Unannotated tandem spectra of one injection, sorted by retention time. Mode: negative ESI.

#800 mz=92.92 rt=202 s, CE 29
- 91.12 ... 1
- 92.78 ... 100

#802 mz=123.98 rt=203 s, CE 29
- 58.80 ... 1
- 61.72 ... 100
- 79.17 ... 13
- 79.80 ... 51
- 80.85 ... 2
- 90.83 ... 3
- 91.71 ... 11
- 92.77 ... 6
- 96.70 ... 3
- 103.98 ... 15
- 104.74 ... 19
- 105.90 ... 7
- 107.84 ... 2
- 123.89 ... 64

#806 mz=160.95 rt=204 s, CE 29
- 58.81 ... 14
- 72.80 ... 38
- 82.74 ... 13
- 88.86 ... 25
- 96.76 ... 26
- 98.83 ... 11
- 100.91 ... 32
- 112.89 ... 47
- 114.94 ... 11
- 116.83 ... 100
- 130.92 ... 77
- 132.64 ... 68
- 142.93 ... 26
- 160.86 ... 36

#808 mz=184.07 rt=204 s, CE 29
- 88.83 ... 44
- 89.81 ... 15
- 90.90 ... 13
- 91.87 ... 15
- 120.87 ... 26
- 122.77 ... 15
- 138.87 ... 28
- 139.95 ... 14
- 140.88 ... 29
- 145.99 ... 30
- 147.00 ... 20
- 154.94 ... 33
- 164.90 ... 82
- 165.77 ... 100

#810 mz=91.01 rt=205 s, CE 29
- 75.91 ... 1
- 90.77 ... 100

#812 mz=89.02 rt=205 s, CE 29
- 75.00 ... 1
- 75.99 ... 1
- 88.79 ... 100

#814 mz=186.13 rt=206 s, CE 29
- 90.81 ... 21
- 91.85 ... 24
- 92.86 ... 26
- 121.89 ... 18
- 123.01 ... 18
- 123.99 ... 52
- 124.85 ... 43
- 140.91 ... 28
- 146.95 ... 47
- 147.85 ... 37
- 166.15 ... 54
- 167.06 ... 100
- 168.03 ... 83
- 168.85 ... 17

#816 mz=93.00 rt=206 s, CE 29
- 60.91 ... 1
- 92.69 ... 100

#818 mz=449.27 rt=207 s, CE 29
- 138.81 ... 1
- 180.95 ... 1
- 190.96 ... 1
- 211.05 ... 3
- 239.05 ... 21
- 240.94 ... 100
- 242.04 ... 8
- 256.95 ... 68
- 257.97 ... 4
- 259.03 ... 3

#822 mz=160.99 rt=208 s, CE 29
- 58.81 ... 11
- 72.83 ... 27
- 88.87 ... 21
- 96.78 ... 15
- 98.76 ... 10
- 100.80 ... 49
- 112.78 ... 55
- 114.81 ... 10
- 116.86 ... 100
- 129.88 ... 10
- 130.91 ... 94
- 132.90 ... 47
- 142.89 ... 28
- 160.96 ... 34

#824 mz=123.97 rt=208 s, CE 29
- 59.81 ... 3
- 61.78 ... 100
- 79.10 ... 18
- 79.78 ... 50
- 90.83 ... 8
- 91.83 ... 5
- 92.86 ... 5
- 103.88 ... 14
- 104.89 ... 43
- 106.11 ... 4
- 123.78 ... 75

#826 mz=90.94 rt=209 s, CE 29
- 73.03 ... 1
- 90.73 ... 100

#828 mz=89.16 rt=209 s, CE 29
- 75.04 ... 100

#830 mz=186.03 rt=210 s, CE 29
- 90.71 ... 11
- 91.79 ... 19
- 92.86 ... 17
- 115.89 ... 16
- 122.19 ... 15
- 124.04 ... 30
- 124.97 ... 37
- 141.03 ... 22
- 146.97 ... 32
- 147.99 ... 27
- 149.02 ... 11
- 165.94 ... 34
- 166.96 ... 100
- 167.95 ... 45

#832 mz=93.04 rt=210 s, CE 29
- 92.83 ... 100

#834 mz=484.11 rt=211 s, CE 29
- 158.84 ... 2
- 306.06 ... 3
- 310.07 ... 2
- 350.07 ... 2
- 364.09 ... 5
- 366.08 ... 100
- 367.06 ... 16
- 376.09 ... 4
- 394.07 ... 27
- 394.99 ... 6
- 406.07 ... 5
- 424.09 ... 2
- 466.15 ... 92
- 467.16 ... 20

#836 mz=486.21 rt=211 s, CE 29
- 365.99 ... 19
- 367.08 ... 53
- 368.01 ... 100
- 369.06 ... 16
- 378.14 ... 4
- 394.01 ... 3
- 395.13 ... 16
- 396.07 ... 28
- 397.14 ... 6
- 407.05 ... 3
- 408.15 ... 4
- 467.27 ... 69
- 468.19 ... 90
- 469.29 ... 19

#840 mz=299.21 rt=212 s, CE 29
- 96.87 ... 11
- 142.92 ... 26
- 149.00 ... 23
- 154.92 ... 14
- 165.01 ... 18
- 181.02 ... 27
- 183.01 ... 73
- 192.94 ... 15
- 201.02 ... 100
- 211.18 ... 17
- 219.04 ... 26
- 263.04 ... 59
- 264.08 ... 10
- 281.12 ... 41

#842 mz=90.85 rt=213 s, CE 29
- 59.01 ... 1
- 76.89 ... 1
- 88.93 ... 1
- 90.75 ... 100

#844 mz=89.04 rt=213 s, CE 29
- 70.92 ... 1
- 88.74 ... 100

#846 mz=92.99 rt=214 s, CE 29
- 59.98 ... 1
- 72.89 ... 1
- 73.91 ... 1
- 92.81 ... 100

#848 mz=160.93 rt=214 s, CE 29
- 72.84 ... 31
- 82.68 ... 10
- 84.88 ... 9
- 88.86 ... 19
- 96.80 ... 24
- 100.83 ... 25
- 112.89 ... 27
- 114.87 ... 13
- 116.69 ... 100
- 128.80 ... 9
- 130.84 ... 78
- 132.79 ... 49
- 142.97 ... 14
- 160.92 ... 20

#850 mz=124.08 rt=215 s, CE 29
- 59.71 ... 4
- 61.80 ... 100
- 76.88 ... 2
- 79.13 ... 23
- 79.81 ... 54
- 80.61 ... 2
- 91.87 ... 17
- 92.90 ... 6
- 96.98 ... 5
- 103.66 ... 12
- 104.87 ... 26
- 105.83 ... 3
- 120.68 ... 2
- 123.71 ... 50

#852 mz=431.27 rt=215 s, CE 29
- 122.78 ... 1
- 124.85 ... 5
- 168.98 ... 1
- 187.01 ... 79
- 188.13 ... 6
- 243.14 ... 2
- 261.03 ... 100
- 262.05 ... 12
- 412.36 ... 2
- 413.31 ... 1

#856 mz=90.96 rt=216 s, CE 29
- 70.88 ... 1
- 90.71 ... 100

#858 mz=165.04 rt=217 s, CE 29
- 73.68 ... 32
- 92.87 ... 45
- 100.85 ... 28
- 101.68 ... 38
- 120.93 ... 72
- 132.86 ... 77
- 133.89 ... 25
- 135.01 ... 24
- 135.96 ... 28
- 136.95 ... 100
- 146.96 ... 100
- 148.18 ... 23
- 148.95 ... 94
- 165.02 ... 29

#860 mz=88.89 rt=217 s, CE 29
- 87.74 ... 15
- 88.74 ... 100

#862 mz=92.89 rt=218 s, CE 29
- 61.91 ... 1
- 72.07 ... 1
- 72.89 ... 1
- 73.89 ... 1
- 92.76 ... 100

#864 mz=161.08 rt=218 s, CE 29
- 58.77 ... 9
- 72.78 ... 19
- 84.77 ... 8
- 88.71 ... 19
- 96.89 ... 26
- 100.74 ... 27
- 112.91 ... 31
- 114.82 ... 11
- 116.60 ... 100
- 129.96 ... 8
- 130.89 ... 69
- 132.86 ... 55
- 142.87 ... 14
- 160.73 ... 20

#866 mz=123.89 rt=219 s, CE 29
- 59.83 ... 9
- 60.71 ... 3
- 61.70 ... 100
- 76.83 ... 2
- 79.65 ... 91
- 91.06 ... 6
- 91.80 ... 6
- 92.88 ... 8
- 94.96 ... 2
- 96.91 ... 3
- 103.80 ... 15
- 104.78 ... 21
- 105.93 ... 5
- 123.95 ... 88

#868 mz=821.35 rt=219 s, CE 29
- 517.36 ... 2
- 666.32 ... 4
- 698.35 ... 100
- 789.41 ... 12
- 790.47 ... 2
- 803.40 ... 6

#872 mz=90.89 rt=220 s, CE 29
- 59.97 ... 1
- 70.98 ... 1
- 75.93 ... 1
- 89.01 ... 1
- 90.71 ... 100

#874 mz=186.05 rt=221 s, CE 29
- 90.80 ... 18
- 91.82 ... 19
- 92.83 ... 19
- 115.83 ... 16
- 122.98 ... 20
- 123.95 ... 39
- 124.90 ... 26
- 140.96 ... 27
- 146.93 ... 44
- 147.97 ... 41
- 154.91 ... 12
- 165.89 ... 38
- 167.00 ... 100
- 167.89 ... 34

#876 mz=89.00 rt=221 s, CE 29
- 87.77 ... 11
- 88.74 ... 100

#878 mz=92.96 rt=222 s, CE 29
- 58.91 ... 1
- 59.96 ... 1
- 61.94 ... 1
- 92.78 ... 100

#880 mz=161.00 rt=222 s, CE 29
- 58.73 ... 14
- 72.85 ... 31
- 82.86 ... 12
- 88.66 ... 26
- 96.86 ... 25
- 98.89 ... 10
- 100.79 ... 31
- 112.83 ... 30
- 114.74 ... 16
- 116.69 ... 100
- 130.88 ... 94
- 132.84 ... 51
- 142.93 ... 16
- 160.81 ... 24

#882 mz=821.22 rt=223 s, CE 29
- 624.35 ... 1
- 656.46 ... 3
- 657.51 ... 2
- 666.34 ... 4
- 698.32 ... 100
- 699.33 ... 11
- 771.42 ... 4
- 775.49 ... 1
- 789.32 ... 3
- 803.38 ... 33
- 804.51 ... 5

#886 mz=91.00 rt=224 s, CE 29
- 76.89 ... 1
- 90.74 ... 100

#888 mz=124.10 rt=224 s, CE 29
- 59.80 ... 4
- 61.70 ... 100
- 79.58 ... 87
- 80.92 ... 3
- 90.78 ... 10
- 91.85 ... 12
- 92.82 ... 4
- 96.87 ... 4
- 104.07 ... 26
- 104.85 ... 35
- 106.13 ... 2
- 107.74 ... 2
- 123.77 ... 66

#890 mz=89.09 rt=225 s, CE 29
- 87.98 ... 15
- 88.75 ... 100

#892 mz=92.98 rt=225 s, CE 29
- 72.91 ... 1
- 92.77 ... 100

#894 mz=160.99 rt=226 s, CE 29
- 58.82 ... 14
- 72.88 ... 33
- 82.76 ... 11
- 84.86 ... 19
- 88.85 ... 27
- 96.75 ... 22
- 100.86 ... 32
- 112.80 ... 41
- 116.74 ... 100
- 129.47 ... 13
- 130.96 ... 74
- 132.88 ... 64
- 142.86 ... 28
- 160.92 ... 23

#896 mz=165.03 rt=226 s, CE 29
- 73.82 ... 35
- 74.86 ... 29
- 92.91 ... 32
- 100.90 ... 47
- 101.86 ... 32
- 120.87 ... 74
- 132.88 ... 68
- 133.96 ... 28
- 135.05 ... 24
- 136.04 ... 29
- 136.87 ... 100
- 146.90 ... 91
- 148.90 ... 99
- 165.05 ... 70

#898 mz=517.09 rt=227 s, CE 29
- 172.99 ... 2
- 178.89 ... 2
- 191.01 ... 3
- 214.99 ... 7
- 308.22 ... 1
- 337.23 ... 28
- 343.25 ... 2
- 351.09 ... 100
- 352.21 ... 11
- 353.16 ... 1

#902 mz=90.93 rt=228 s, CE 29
- 71.92 ... 1
- 90.85 ... 100

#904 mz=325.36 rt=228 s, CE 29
- 125.03 ... 2
- 169.09 ... 1
- 263.22 ... 62
- 264.25 ... 10
- 279.25 ... 29
- 280.21 ... 7
- 281.21 ... 2
- 289.19 ... 10
- 290.23 ... 2
- 307.23 ... 100
- 308.22 ... 19

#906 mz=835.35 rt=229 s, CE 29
- 712.35 ... 2
- 727.40 ... 1
- 771.39 ... 20
- 772.39 ... 3
- 803.36 ... 100
- 804.34 ... 12

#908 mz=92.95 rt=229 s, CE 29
- 73.97 ... 1
- 90.05 ... 1
- 92.71 ... 100

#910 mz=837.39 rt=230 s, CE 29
- 712.51 ... 2
- 771.42 ... 14
- 772.38 ... 8
- 773.43 ... 3
- 803.36 ... 100
- 804.36 ... 43
- 805.36 ... 12

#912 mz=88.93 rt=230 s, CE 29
- 74.90 ... 1
- 88.75 ... 100

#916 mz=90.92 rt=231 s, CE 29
- 72.96 ... 1
- 76.96 ... 1
- 88.87 ... 1
- 90.79 ... 100

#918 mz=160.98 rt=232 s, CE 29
- 58.75 ... 12
- 72.86 ... 28
- 82.75 ... 11
- 84.76 ... 11
- 88.91 ... 35
- 96.85 ... 24
- 100.80 ... 41
- 112.75 ... 35
- 114.89 ... 13
- 116.83 ... 100
- 130.89 ... 86
- 132.68 ... 68
- 142.94 ... 22
- 160.87 ... 24

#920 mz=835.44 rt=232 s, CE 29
- 712.45 ... 4
- 713.36 ... 2
- 727.50 ... 4
- 728.58 ... 3
- 759.39 ... 1
- 771.48 ... 33
- 772.43 ... 15
- 803.38 ... 100
- 804.37 ... 36

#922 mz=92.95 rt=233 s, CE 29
- 71.93 ... 1
- 73.90 ... 1
- 92.79 ... 100

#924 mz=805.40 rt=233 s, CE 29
- 593.32 ... 2
- 606.25 ... 2
- 650.46 ... 5
- 651.42 ... 3
- 682.32 ... 7
- 683.35 ... 3
- 687.43 ... 1
- 688.38 ... 1
- 729.27 ... 12
- 730.38 ... 5
- 773.34 ... 100
- 774.40 ... 45
- 777.44 ... 1

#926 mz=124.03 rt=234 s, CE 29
- 59.88 ... 2
- 60.79 ... 2
- 61.80 ... 100
- 79.11 ... 14
- 79.72 ... 74
- 80.75 ... 2
- 91.02 ... 5
- 91.86 ... 7
- 93.01 ... 4
- 96.75 ... 3
- 103.71 ... 11
- 104.88 ... 18
- 105.99 ... 3
- 123.80 ... 52

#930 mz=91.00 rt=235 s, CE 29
- 72.89 ... 1
- 88.89 ... 1
- 90.79 ... 100

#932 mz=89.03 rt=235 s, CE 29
- 58.00 ... 1
- 76.01 ... 1
- 88.80 ... 100

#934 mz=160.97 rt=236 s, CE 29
- 58.72 ... 13
- 72.69 ... 28
- 82.85 ... 11
- 84.80 ... 12
- 88.79 ... 28
- 96.88 ... 28
- 100.77 ... 41
- 112.80 ... 56
- 114.78 ... 14
- 116.80 ... 94
- 130.95 ... 100
- 132.89 ... 75
- 142.90 ... 19
- 161.01 ... 24

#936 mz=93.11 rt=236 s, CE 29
- 89.97 ... 1
- 92.79 ... 100

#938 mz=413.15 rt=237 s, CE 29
- 138.85 ... 2
- 240.90 ... 100
- 242.10 ... 7
- 259.05 ... 2
- 292.96 ... 2
- 368.42 ... 1
- 369.08 ... 1

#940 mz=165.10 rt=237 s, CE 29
- 73.68 ... 8
- 74.79 ... 9
- 92.94 ... 13
- 100.84 ... 10
- 101.78 ... 9
- 118.92 ... 7
- 120.91 ... 11
- 132.87 ... 23
- 134.02 ... 9
- 136.88 ... 35
- 147.02 ... 22
- 148.81 ... 100
- 149.98 ... 15
- 164.89 ... 31

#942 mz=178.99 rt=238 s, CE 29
- 86.76 ... 9
- 88.65 ... 45
- 100.85 ... 5
- 106.64 ... 4
- 112.83 ... 10
- 116.78 ... 5
- 118.87 ... 33
- 124.79 ... 6
- 130.84 ... 16
- 134.87 ... 7
- 142.74 ... 66
- 148.86 ... 10
- 158.97 ... 4
- 160.79 ... 100

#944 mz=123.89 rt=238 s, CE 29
- 59.89 ... 1
- 61.76 ... 100
- 79.62 ... 72
- 90.87 ... 9
- 91.83 ... 9
- 92.92 ... 4
- 96.73 ... 2
- 103.90 ... 8
- 104.98 ... 30
- 105.82 ... 3
- 108.04 ... 1
- 123.82 ... 61

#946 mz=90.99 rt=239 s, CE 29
- 70.96 ... 1
- 90.77 ... 100

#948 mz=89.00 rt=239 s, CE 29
- 87.97 ... 15
- 88.85 ... 100

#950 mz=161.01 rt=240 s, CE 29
- 72.71 ... 35
- 82.80 ... 17
- 84.71 ... 15
- 88.82 ... 38
- 96.72 ... 24
- 100.88 ... 31
- 112.81 ... 44
- 114.71 ... 13
- 116.79 ... 100
- 129.51 ... 14
- 130.83 ... 95
- 132.86 ... 72
- 142.89 ... 18
- 160.93 ... 25

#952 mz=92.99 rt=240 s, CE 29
- 73.01 ... 1
- 73.90 ... 1
- 92.73 ... 100

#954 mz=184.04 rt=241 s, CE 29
- 88.96 ... 48
- 114.79 ... 18
- 120.84 ... 38
- 132.90 ... 17
- 138.97 ... 22
- 140.05 ... 21
- 140.95 ... 24
- 144.73 ... 19
- 145.95 ... 32
- 146.95 ... 23
- 155.06 ... 29
- 164.82 ... 89
- 165.98 ... 100
- 170.95 ... 19

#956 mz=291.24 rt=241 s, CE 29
- 123.80 ... 2
- 125.00 ... 2
- 212.10 ... 1
- 213.10 ... 4
- 227.21 ... 10
- 229.06 ... 50
- 230.18 ... 6
- 245.09 ... 20
- 246.00 ... 6
- 247.22 ... 3
- 255.24 ... 9
- 273.06 ... 100
- 274.05 ... 19
- 277.39 ... 1

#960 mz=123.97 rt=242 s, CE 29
- 59.89 ... 4
- 61.75 ... 100
- 79.55 ... 83
- 80.97 ... 4
- 90.75 ... 7
- 91.89 ... 14
- 92.77 ... 5
- 95.94 ... 3
- 96.80 ... 3
- 103.90 ... 17
- 104.93 ... 44
- 105.79 ... 9
- 121.12 ... 1
- 123.89 ... 94

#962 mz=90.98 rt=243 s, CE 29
- 58.97 ... 1
- 60.03 ... 1
- 72.92 ... 1
- 88.97 ... 1
- 90.82 ... 100

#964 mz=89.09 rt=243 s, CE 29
- 70.82 ... 1
- 88.75 ... 100

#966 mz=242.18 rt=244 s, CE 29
- 181.01 ... 65
- 182.12 ... 9
- 224.01 ... 4
- 225.05 ... 100
- 226.09 ... 13

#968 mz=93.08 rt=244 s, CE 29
- 73.89 ... 1
- 92.76 ... 100

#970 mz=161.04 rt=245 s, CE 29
- 58.65 ... 18
- 72.83 ... 36
- 84.75 ... 16
- 88.89 ... 31
- 96.85 ... 44
- 100.87 ... 35
- 112.82 ... 53
- 114.93 ... 16
- 116.14 ... 13
- 116.88 ... 91
- 130.87 ... 100
- 132.77 ... 96
- 143.02 ... 17
- 160.94 ... 22

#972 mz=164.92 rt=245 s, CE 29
- 73.81 ... 33
- 74.79 ... 33
- 86.78 ... 26
- 92.92 ... 42
- 100.96 ... 41
- 101.83 ... 17
- 120.89 ... 66
- 131.90 ... 20
- 132.88 ... 67
- 135.85 ... 32
- 136.83 ... 100
- 146.84 ... 82
- 148.93 ... 100
- 164.86 ... 59

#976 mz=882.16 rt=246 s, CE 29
- 521.45 ... 7
- 579.59 ... 4
- 651.58 ... 5
- 680.22 ... 4
- 724.43 ... 6
- 833.20 ... 81
- 836.53 ... 6
- 837.21 ... 6
- 838.25 ... 4
- 858.23 ... 100
- 859.33 ... 4
- 862.93 ... 3
- 866.77 ... 4
- 882.13 ... 5

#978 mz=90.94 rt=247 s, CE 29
- 89.08 ... 1
- 90.80 ... 100

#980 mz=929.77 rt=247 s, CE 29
- 263.77 ... 8
- 561.36 ... 11
- 643.58 ... 100
- 697.34 ... 13
- 721.93 ... 12
- 737.11 ... 27
- 742.53 ... 11
- 764.93 ... 12
- 800.62 ... 11
- 842.09 ... 13
- 851.37 ... 9
- 912.37 ... 10
- 913.80 ... 28
- 919.23 ... 15

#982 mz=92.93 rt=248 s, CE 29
- 58.93 ... 1
- 92.84 ... 100

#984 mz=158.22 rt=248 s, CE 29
- 157.02 ... 5
- 158.01 ... 100

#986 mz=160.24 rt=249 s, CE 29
- 159.06 ... 100
- 160.12 ... 14

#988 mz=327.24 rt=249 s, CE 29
- 171.15 ... 22
- 192.98 ... 4
- 209.07 ... 17
- 211.02 ... 47
- 212.22 ... 6
- 221.01 ... 17
- 229.09 ... 100
- 230.18 ... 12
- 239.08 ... 16
- 247.13 ... 5
- 273.15 ... 5
- 291.09 ... 53
- 292.22 ... 9
- 309.21 ... 20

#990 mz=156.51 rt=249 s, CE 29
- 155.10 ... 13
- 156.04 ... 100

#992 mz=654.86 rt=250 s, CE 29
- 211.05 ... 1
- 327.29 ... 100
- 610.53 ... 1
- 622.41 ... 1

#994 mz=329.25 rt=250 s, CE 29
- 170.96 ... 17
- 172.02 ... 19
- 209.07 ... 9
- 210.15 ... 18
- 211.20 ... 29
- 212.11 ... 42
- 222.07 ... 17
- 229.11 ... 47
- 230.04 ... 100
- 231.12 ... 12
- 240.16 ... 15
- 292.24 ... 83
- 293.32 ... 11
- 310.15 ... 31

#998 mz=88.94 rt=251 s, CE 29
- 87.70 ... 14
- 88.71 ... 100

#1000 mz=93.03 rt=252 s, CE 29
- 60.91 ... 1
- 92.69 ... 100

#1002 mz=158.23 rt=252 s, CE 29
- 157.39 ... 28
- 158.07 ... 100

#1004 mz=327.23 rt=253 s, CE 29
- 171.05 ... 100
- 172.05 ... 8
- 201.06 ... 18
- 209.12 ... 7
- 211.09 ... 23
- 221.01 ... 7
- 229.02 ... 47
- 230.17 ... 6
- 239.12 ... 13
- 247.22 ... 7
- 291.10 ... 42
- 292.19 ... 8
- 309.29 ... 34
- 310.24 ... 7

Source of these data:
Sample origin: Nicotiana tabacum
Strain: White Burley
Material: leaf
Method: LC-MS negative ion mode, Thermo LTQ
Study: M-CMV infected Nicotiana tabacum
